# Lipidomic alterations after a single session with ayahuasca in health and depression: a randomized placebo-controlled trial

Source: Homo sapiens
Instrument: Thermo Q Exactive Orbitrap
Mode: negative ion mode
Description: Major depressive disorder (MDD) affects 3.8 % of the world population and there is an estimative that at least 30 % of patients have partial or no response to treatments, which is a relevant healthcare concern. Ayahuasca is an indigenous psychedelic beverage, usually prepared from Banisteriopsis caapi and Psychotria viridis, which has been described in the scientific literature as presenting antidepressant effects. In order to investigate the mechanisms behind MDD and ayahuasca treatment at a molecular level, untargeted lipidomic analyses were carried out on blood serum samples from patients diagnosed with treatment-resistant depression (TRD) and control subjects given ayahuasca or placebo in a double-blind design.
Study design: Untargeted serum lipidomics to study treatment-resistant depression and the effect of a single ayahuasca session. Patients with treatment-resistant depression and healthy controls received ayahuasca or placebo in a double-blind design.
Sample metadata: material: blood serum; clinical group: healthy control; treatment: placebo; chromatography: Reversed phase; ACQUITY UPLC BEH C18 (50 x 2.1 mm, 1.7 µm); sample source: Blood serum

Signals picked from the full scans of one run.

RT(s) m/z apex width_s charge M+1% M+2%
619 186.1137 1.9e5 5 - - -
620 423.4211 4.6e5 15 - - -
620 415.2338 2.2e5 20 - - -
620 870.6154 2.2e5 14 - - -
620 869.6732 2.0e5 6 - - -
620 537.0145 1.9e5 14 - - -
620 512.8562 1.8e5 7 - - -
620 213.0257 3.9e5 68 - - -
620 403.1974 1.9e5 7 - - -
620 224.0234 1.9e5 9 - - -
621 819.3129 3.7e5 25 1 44 -
621 407.2825 3.1e5 4 - - -
621 661.5260 3.0e5 36 - - -
621 744.2957 2.9e5 17 - - -
621 360.0173 2.4e5 11 - - -
621 441.0178 2.3e5 5 - - -
621 612.3669 1.5e5 6 - - -
621 174.9926 1.4e5 4 - - -
622 312.8991 3.4e5 31 - - -
622 290.8836 3.1e5 29 - - -
622 449.0984 2.9e5 28 - - -
622 415.8874 2.3e5 7 - - -
622 346.8789 2.1e5 14 - - -
622 490.2514 1.9e5 6 - - -
622 276.9315 1.6e5 15 - - -
623 688.3110 3.7e5 33 - - -
623 445.2576 2.6e5 14 - - -
623 299.1499 2.5e5 24 - - -
623 334.9388 2.4e5 9 - - -
623 254.9068 2.2e5 5 - - -
623 301.0779 2.0e5 4 - - -
623 973.7854 4.5e5 4 - - -
623 769.3164 3.5e5 23 - - -
623 437.2760 2.9e5 4 - - -
623 332.8842 2.3e5 16 - - -
624 314.9158 3.7e5 25 - - -
624 395.3897 3.7e5 6 - - -
624 373.0105 2.6e5 7 - - -
624 595.2767 2.6e5 6 - - -
624 364.8891 2.3e5 16 - - -
624 271.1192 2.2e5 4 - - -
624 204.0001 1.7e5 9 - - -
625 313.9312 2.9e5 31 - - -
626 202.0296 3.4e5 11 - - -
626 235.9536 2.8e5 18 - - -
626 695.6307 2.4e5 6 - - -
626 572.8768 4.4e5 12 - - -
626 968.8246 4.0e5 6 1 66 -
626 494.8996 3.6e5 50 - - -
626 369.3011 3.1e5 24 - - -
626 510.9184 2.9e5 16 - - -
626 421.2994 2.5e5 5 - - -
626 759.5657 2.4e5 14 - - -
626 239.0958 2.1e5 6 - - -
627 408.8701 4.2e5 43 - - -
627 316.9247 2.3e5 16 - - -
627 717.3383 2.2e5 8 - - -
627 465.5754 2.1e5 15 - - -
627 537.6775 2.1e5 12 - - -
627 661.6141 2.0e5 6 - - -
627 521.2778 1.7e5 9 - - -
628 765.3411 4.1e5 19 1 62 -
628 472.9170 3.2e5 42 - - -
628 294.8885 3.2e5 36 - - -
628 437.0256 2.7e5 31 - - -
628 471.2813 2.6e5 3 - - -
628 209.9342 2.5e5 16 - - -
628 269.0133 2.2e5 8 - - -
628 229.1081 1.8e5 6 - - -
628 391.3058 1.8e5 3 - - -
628 389.0768 3.9e5 59 - - -
628 328.8848 3.4e5 46 - - -
628 547.2614 2.8e5 27 - - -
628 330.9473 2.6e5 21 - - -
629 733.5664 4.7e5 28 - - -
629 520.2420 4.5e5 36 - - -
629 442.9802 3.6e5 21 - - -
629 550.8402 3.5e5 36 - - -
629 713.3017 3.4e5 13 - - -
629 619.3505 3.1e5 16 - - -
629 304.9644 3.1e5 36 - - -
629 300.9124 2.9e5 9 - - -
629 216.0042 2.7e5 5 - - -
629 483.0020 2.3e5 5 - - -
629 636.3248 2.1e5 4 - - -
629 112.9824 2.0e5 5 - - -
629 283.1917 1.7e5 6 - - -
630 663.6299 4.2e5 10 - - -
630 563.2837 3.7e5 10 - - -
630 592.9218 3.5e5 28 - - -
630 268.9016 3.4e5 13 - - -
630 457.9992 3.4e5 10 - - -
630 257.1397 2.9e5 25 - - -
630 389.1818 2.9e5 5 - - -
630 825.3082 2.6e5 26 - - -
630 407.2823 2.6e5 13 - - -
630 375.2028 2.4e5 10 - - -
630 418.9548 2.3e5 21 - - -
630 616.2715 3.8e5 21 - - -
630 487.2905 3.1e5 21 - - -
